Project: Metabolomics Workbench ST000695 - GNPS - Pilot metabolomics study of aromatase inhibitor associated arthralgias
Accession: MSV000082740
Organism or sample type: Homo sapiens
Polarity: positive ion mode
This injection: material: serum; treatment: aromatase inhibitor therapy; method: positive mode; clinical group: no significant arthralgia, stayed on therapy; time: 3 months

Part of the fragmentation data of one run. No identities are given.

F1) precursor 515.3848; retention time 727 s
59.0629	109
195.0359	315
217.0161	118
237.0832	317
238.9992	380
437.2120	88
455.0096	743
455.2268	169
498.4628	157
515.3837	999

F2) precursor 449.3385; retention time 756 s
59.0623	619
195.0348	403
196.0399	146
197.0402	109
232.9868	109
254.9723	134
255.0903	203
345.2355	114
369.2953	102
449.3420	999

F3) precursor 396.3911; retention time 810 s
59.0626	999
101.0600	271
149.0232	659
249.0734	70
343.2306	90
361.2388	74
378.1895	75
379.2148	297
379.2448	308
396.3965	460

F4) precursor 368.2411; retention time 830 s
101.0602	538
149.0228	81
195.0357	52
293.2266	108
307.9804	162
308.1457	68
333.2014	57
333.2816	112
351.2379	999
351.2844	49

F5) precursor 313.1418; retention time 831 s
91.0549	761
105.0283	107
149.0226	999
187.0296	94
205.0869	254
226.9878	184
239.0690	80
269.0317	84
269.0439	88
296.1945	121

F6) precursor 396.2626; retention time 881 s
59.0627	957
101.0607	309
149.0233	721
261.1490	98
325.2184	112
343.2284	101
378.1911	142
379.2172	376
379.2509	291
396.2609	999

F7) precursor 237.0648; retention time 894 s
88.9372	58
92.9319	11
114.9522	39
116.9681	999
134.9786	72
152.9891	25
195.0362	825

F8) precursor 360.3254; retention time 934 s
105.0335	155
127.0386	67
145.0498	107
163.0746	730
324.2178	165
325.1112	75
342.2285	95
343.1077	66
343.1548	116
360.3239	999

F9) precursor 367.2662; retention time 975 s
173.0804	570
175.1441	286
195.0343	322
220.9688	451
239.0009	346
263.0175	983
314.1940	281
332.2079	263
350.2162	999
367.2682	525

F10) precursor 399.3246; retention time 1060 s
59.0627	87
199.0750	68
217.0174	180
256.9642	98
279.0245	50
299.1621	115
338.9617	450
381.3135	228
382.3677	59
399.3257	999

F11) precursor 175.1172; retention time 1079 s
57.9364	38
60.0582	108
70.0667	601
74.9625	65
116.0718	143
130.0977	126
133.9735	163
157.9725	68
158.0936	119
175.1187	999
